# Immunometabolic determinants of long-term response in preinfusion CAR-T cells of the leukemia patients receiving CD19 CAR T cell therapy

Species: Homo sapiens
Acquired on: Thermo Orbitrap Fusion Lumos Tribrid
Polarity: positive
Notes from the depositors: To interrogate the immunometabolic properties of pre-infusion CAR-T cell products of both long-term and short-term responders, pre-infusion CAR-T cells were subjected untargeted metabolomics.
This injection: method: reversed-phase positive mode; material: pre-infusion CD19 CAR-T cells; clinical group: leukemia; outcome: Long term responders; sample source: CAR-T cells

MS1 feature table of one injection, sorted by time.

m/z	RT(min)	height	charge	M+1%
153.1274	3.52	1.2e6	-	-
270.9753	3.52	1.5e5	-	-
184.9694	3.53	2.8e5	-	-
140.0704	3.53	1.8e5	-	-
130.0498	3.54	7.1e5	-	-
125.0363	3.54	6.1e5	-	-
178.2853	3.54	3.0e5	-	-
134.9868	3.55	3.1e5	-	-
227.0399	3.55	2.7e5	-	-
135.9453	3.56	1.1e6	-	-
113.0344	3.57	7.8e5	-	-
154.0499	3.57	1.7e5	-	-
124.0586	3.57	1.5e5	-	-
118.9426	3.58	8.7e5	-	-
116.9661	3.58	7.8e5	-	-
136.9531	3.58	4.5e5	-	-
228.0218	3.59	2.1e5	-	-
375.0954	3.60	9.3e5	-	-
359.0286	3.60	4.0e5	-	-
125.0363	3.61	6.4e5	-	-
137.0708	3.61	2.0e5	-	-
285.0273	3.61	1.8e5	-	-
127.0389	3.62	7.3e5	-	-
308.0819	3.62	3.6e5	2	31
137.1324	3.63	1.2e6	-	-
283.0304	3.63	1.1e6	-	-
613.1588	3.63	5.7e5	1	27
355.0498	3.63	1.6e5	-	-
116.9661	3.64	7.8e5	-	-
163.0501	3.64	1.6e5	-	-
113.0345	3.65	8.4e5	-	-
124.0393	3.65	7.2e5	-	-
473.4416	3.67	1.5e5	-	-
229.0016	3.69	6.9e5	-	-
178.2840	3.70	3.2e5	-	-
137.1324	3.71	1.2e6	-	-
301.0588	3.71	7.5e5	-	-
177.9562	3.72	2.4e5	-	-
127.0753	3.73	3.0e5	-	-
123.1168	3.74	3.2e5	-	-
111.0552	3.75	4.6e5	-	-
140.0706	3.75	1.6e5	-	-
125.0025	3.75	1.6e5	-	-
137.1324	3.77	1.2e6	-	-
118.9426	3.77	7.8e5	-	-
176.9807	3.78	1.9e5	-	-
184.9856	3.78	1.5e5	-	-
284.0304	3.79	2.4e5	-	-
153.9559	3.79	1.9e5	-	-
138.0660	3.81	1.9e5	-	-
135.0747	3.81	1.6e5	-	-
374.0809	3.82	5.9e5	-	-
113.0345	3.84	8.4e5	-	-
114.0549	3.84	5.5e5	-	-
126.0549	3.85	6.0e5	-	-
139.0501	3.85	4.4e5	-	-
520.1393	3.86	4.6e5	-	-
375.0775	3.87	3.7e5	-	-
446.1206	3.88	8.6e5	-	-
503.1075	3.89	4.0e5	-	-
107.9504	3.89	3.3e5	-	-
148.9761	3.89	1.6e5	-	-
137.1324	3.90	1.2e6	-	-
130.0498	3.90	7.5e5	-	-
129.0658	3.90	5.5e5	-	-
135.9453	3.91	1.3e6	-	-
124.0393	3.91	8.2e5	-	-
125.0363	3.91	7.4e5	-	-
286.9890	3.91	2.8e5	-	-
113.1073	3.92	6.3e5	-	-
213.9226	3.92	2.5e5	-	-
164.9480	3.92	2.0e5	-	-
225.0671	3.92	1.9e5	-	-
129.0546	3.92	1.9e5	-	-
355.0959	3.92	1.8e5	-	-
163.9402	3.93	1.2e6	-	-
130.0498	3.93	7.4e5	-	-
145.0680	3.93	5.4e5	-	-
129.0658	3.93	5.1e5	-	-
200.9724	3.93	3.7e5	-	-
125.0363	3.94	6.8e5	-	-
109.1011	3.94	4.4e5	-	-
113.0345	3.95	8.3e5	-	-
145.0496	3.95	5.7e5	-	-
358.0676	3.95	9.6e5	-	-
285.0097	3.95	8.5e5	-	-
127.0389	3.95	7.6e5	-	-
171.1491	3.95	2.7e5	-	-
472.4436	3.96	7.0e5	-	-
131.0522	3.96	3.1e5	-	-
178.2861	3.96	2.8e5	-	-
201.1234	3.96	2.6e5	-	-
266.9983	3.96	2.1e5	-	-
116.1069	3.96	2.1e5	-	-
124.0585	3.96	1.5e5	-	-
202.0888	3.97	1.7e5	-	-
537.1685	3.98	1.5e6	-	-
990.3491	3.98	6.8e5	2	77
102.1277	3.98	6.7e5	-	-
123.0804	3.98	6.3e5	-	-
